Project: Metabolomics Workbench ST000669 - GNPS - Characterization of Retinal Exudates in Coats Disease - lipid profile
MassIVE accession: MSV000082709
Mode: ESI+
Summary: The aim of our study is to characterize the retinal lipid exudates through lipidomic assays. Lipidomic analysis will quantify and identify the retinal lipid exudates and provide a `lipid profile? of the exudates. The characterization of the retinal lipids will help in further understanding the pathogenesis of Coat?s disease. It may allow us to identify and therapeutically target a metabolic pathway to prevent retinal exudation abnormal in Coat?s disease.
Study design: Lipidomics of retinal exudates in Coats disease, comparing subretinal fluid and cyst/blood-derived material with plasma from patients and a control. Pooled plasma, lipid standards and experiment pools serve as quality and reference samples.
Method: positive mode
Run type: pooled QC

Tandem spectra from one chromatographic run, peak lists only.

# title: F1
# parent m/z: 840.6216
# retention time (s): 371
Peak  M/Z  Height [%]
1  184.073  14
2  782.567  100
3  840.617  23

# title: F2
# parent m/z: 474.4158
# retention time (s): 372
Peak  M/Z  Height [%]
1  59.063  11
2  88.115  5
3  151.075  7
4  191.105  6
5  307.299  2
6  377.316  2
7  416.365  100
8  416.388  3
9  439.352  2
10  457.335  3
11  474.422  36

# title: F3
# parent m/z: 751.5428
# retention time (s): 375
Peak  M/Z  Height [%]
1  184.075  8
2  327.289  3
3  568.504  68
4  579.533  99
5  692.497  100
6  703.574  8
7  749.163  3

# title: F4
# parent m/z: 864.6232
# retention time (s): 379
Peak  M/Z  Height [%]
1  184.074  13
2  806.566  100
3  864.613  20

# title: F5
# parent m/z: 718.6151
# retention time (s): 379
Peak  M/Z  Height [%]
1  125.000  3
2  184.073  100
3  185.076  24
4  700.577  5

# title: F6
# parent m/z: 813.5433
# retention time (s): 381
Peak  M/Z  Height [%]
1  184.073  22
2  185.078  2
3  478.334  5
4  526.316  4
5  526.339  3
6  550.310  2
7  550.326  4
8  623.507  1
9  628.537  7
10  685.429  4
11  758.550  1
12  761.462  2
13  781.544  2
14  782.557  4
15  783.573  1
16  784.584  2
17  795.513  1
18  795.544  2
19  796.543  3
20  806.563  5
21  809.578  2
22  813.543  100

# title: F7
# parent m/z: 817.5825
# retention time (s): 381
Peak  M/Z  Height [%]
1  184.073  24
2  185.075  4
3  758.569  9
4  759.569  100
5  783.565  4
6  784.564  3

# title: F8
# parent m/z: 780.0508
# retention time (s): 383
Peak  M/Z  Height [%]
1  184.073  65
2  185.076  8
3  721.473  2
4  758.566  76
5  759.568  100
6  760.569  46

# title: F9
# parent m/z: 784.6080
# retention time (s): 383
Peak  M/Z  Height [%]
1  125.000  4
2  184.073  100
3  185.076  43
4  186.077  18
5  782.064  5

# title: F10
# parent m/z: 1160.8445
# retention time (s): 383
Peak  M/Z  Height [%]
1  184.073  20
2  597.486  4
3  621.465  2
4  721.456  4
5  721.485  3
6  722.475  3
7  758.564  100
8  759.568  24
9  760.565  4
10  770.565  3
11  780.545  77
12  781.551  38
13  782.562  91
14  783.564  17
15  784.576  4
16  804.545  38
17  805.546  18
18  806.560  10
19  1160.834  78

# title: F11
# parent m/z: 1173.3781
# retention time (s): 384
Peak  M/Z  Height [%]
1  184.072  14
2  758.563  42
3  759.536  2
4  759.570  6
5  780.543  12
6  781.547  8
7  782.562  100
8  783.564  16
9  804.549  9
10  805.530  3
11  805.556  6
12  806.563  37
13  807.556  3
14  828.539  2
15  830.540  3

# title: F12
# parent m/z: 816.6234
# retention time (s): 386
Peak  M/Z  Height [%]
1  184.073  20
2  758.565  100
